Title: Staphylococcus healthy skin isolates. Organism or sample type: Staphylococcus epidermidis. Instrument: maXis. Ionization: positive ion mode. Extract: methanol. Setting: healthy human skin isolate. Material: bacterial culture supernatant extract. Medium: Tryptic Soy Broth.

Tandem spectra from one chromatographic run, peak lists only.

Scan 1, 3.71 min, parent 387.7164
tall (30-100%) at m/z 116.066,186.089,229.156,302.154,386.180.
medium (5-30%) at m/z 181.068,230.161,245.142,257.138,362.182.

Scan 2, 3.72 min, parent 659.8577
tall (30-100%) at m/z 211.145,229.154,230.112,244.128,245.119,383.230,440.253.
medium (5-30%) at m/z 183.149,326.205,344.182.

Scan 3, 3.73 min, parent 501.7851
tall (30-100%) at m/z 185.164,213.160,229.154,383.228.
medium (5-30%) at m/z 136.076,217.131,245.127,286.175,376.224,384.232.

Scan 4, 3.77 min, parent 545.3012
tall (30-100%) at m/z 173.127,201.122,229.154,300.191,383.227,463.253.
medium (5-30%) at m/z 116.070,286.174,301.195,384.233.

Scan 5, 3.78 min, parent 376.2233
tall (30-100%) at m/z 116.067,174.128,217.130,263.138.
medium (5-30%) at m/z 173.123,175.095,185.068,231.141,265.163,356.200.

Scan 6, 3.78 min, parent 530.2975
tall (30-100%) at m/z 229.152.
medium (5-30%) at m/z 110.072,116.069,199.096,230.160,245.117,273.141,312.137,383.225,511.254.

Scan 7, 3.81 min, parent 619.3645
tall (30-100%) at m/z 132.100,171.149,199.107,199.143,231.169,245.117,344.183,455.256,457.265,583.324.

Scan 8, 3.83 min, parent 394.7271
tall (30-100%) at m/z 229.158.
medium (5-30%) at m/z 116.073,197.110,225.160,237.057,241.095,264.164,281.238,301.073,316.178.

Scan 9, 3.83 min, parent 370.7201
tall (30-100%) at m/z 160.110,244.128,273.196.
medium (5-30%) at m/z 132.102,169.131,197.132,227.094,245.133,301.190,302.191.

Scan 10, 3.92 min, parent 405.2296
tall (30-100%) at m/z 244.131.
medium (5-30%) at m/z 147.073,211.179,223.139,224.147,227.107,229.125,243.154,331.693,342.222.

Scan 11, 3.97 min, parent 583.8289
tall (30-100%) at m/z 116.068,227.099,229.147,241.155,242.143,263.135,326.204,342.183,344.179,360.201.

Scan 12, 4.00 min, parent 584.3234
tall (30-100%) at m/z 183.149,211.141,231.121,259.119,326.206,469.246.
medium (5-30%) at m/z 263.139,360.190,470.261,584.325.

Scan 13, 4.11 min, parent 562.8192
tall (30-100%) at m/z 171.147,195.110,199.125,199.141,229.117,229.146,230.118,245.130,285.117,344.180.

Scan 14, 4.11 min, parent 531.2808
tall (30-100%) at m/z 229.153,308.124,531.287.
medium (5-30%) at m/z 110.071,116.064,244.048,273.141,280.144,302.146,434.230.

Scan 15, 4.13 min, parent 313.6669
tall (30-100%) at m/z 116.071,273.135,301.124.
medium (5-30%) at m/z 86.100,160.051,178.056,183.145,206.058,274.131,302.130.

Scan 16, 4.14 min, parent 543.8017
tall (30-100%) at m/z 116.072,229.149.
medium (5-30%) at m/z 117.069,182.079,183.151,218.093,233.135,247.137,261.131,326.209.

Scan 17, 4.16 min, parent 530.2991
tall (30-100%) at m/z 155.083,229.152,377.228,530.294.
medium (5-30%) at m/z 215.144,347.213,376.175,398.224,442.218,512.279.

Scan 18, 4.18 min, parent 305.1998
tall (30-100%) at m/z 305.197.
medium (5-30%) at m/z 148.111,229.054,231.131,235.165,235.180,261.198,287.174,303.105,303.135.

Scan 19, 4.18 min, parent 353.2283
tall (30-100%) at m/z 353.228.
medium (5-30%) at m/z 101.074,178.031,210.155,236.173,278.167,288.145,307.050,341.917,351.168.

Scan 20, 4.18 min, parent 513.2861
tall (30-100%) at m/z 229.152,245.115,246.118,255.113,314.136.
medium (5-30%) at m/z 139.085,227.099,238.109,268.175,381.174.

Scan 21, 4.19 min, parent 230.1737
tall (30-100%) at m/z 86.098,99.077,132.100,184.168.
medium (5-30%) at m/z 123.112,139.067,181.085,183.097,211.117,212.158.

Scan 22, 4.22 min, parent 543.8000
tall (30-100%) at m/z 116.069,229.155.
medium (5-30%) at m/z 117.073,211.139,224.137,230.156,233.144,245.097,261.128,376.182.

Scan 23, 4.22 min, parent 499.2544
tall (30-100%) at m/z 116.069,229.166,243.111,246.054,267.136,271.105,499.254.
medium (5-30%) at m/z 209.095,229.078,323.087.

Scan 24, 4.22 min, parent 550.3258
tall (30-100%) at m/z 87.052,147.116,183.148,200.138,230.113,274.086,326.207,387.150,387.173,500.238.

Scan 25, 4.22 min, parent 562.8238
tall (30-100%) at m/z 116.070,199.141,229.153,230.118,344.181,345.188.
medium (5-30%) at m/z 199.106,245.128,455.252,472.301.

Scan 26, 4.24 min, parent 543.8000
tall (30-100%) at m/z 86.099,116.072.
medium (5-30%) at m/z 226.126,229.153,233.148,245.102,257.196,376.232,424.487,505.259.

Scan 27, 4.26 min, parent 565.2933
tall (30-100%) at m/z 230.114.
medium (5-30%) at m/z 193.096,215.133,221.092,226.118,229.159,250.115,344.185,446.207,468.239.

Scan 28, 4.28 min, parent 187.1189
tall (30-100%) at m/z 187.117.
medium (5-30%) at m/z 163.119,166.045,170.041.

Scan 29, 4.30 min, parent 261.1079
tall (30-100%) at m/z 261.111.
medium (5-30%) at m/z 119.091,120.084,125.959,202.121,244.037,245.040.
short (0-5%) at m/z 219.080.

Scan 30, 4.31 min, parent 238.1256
tall (30-100%) at m/z 238.128.
medium (5-30%) at m/z 105.070,163.074,178.073,179.068,220.123,234.284.
short (0-5%) at m/z 177.074.
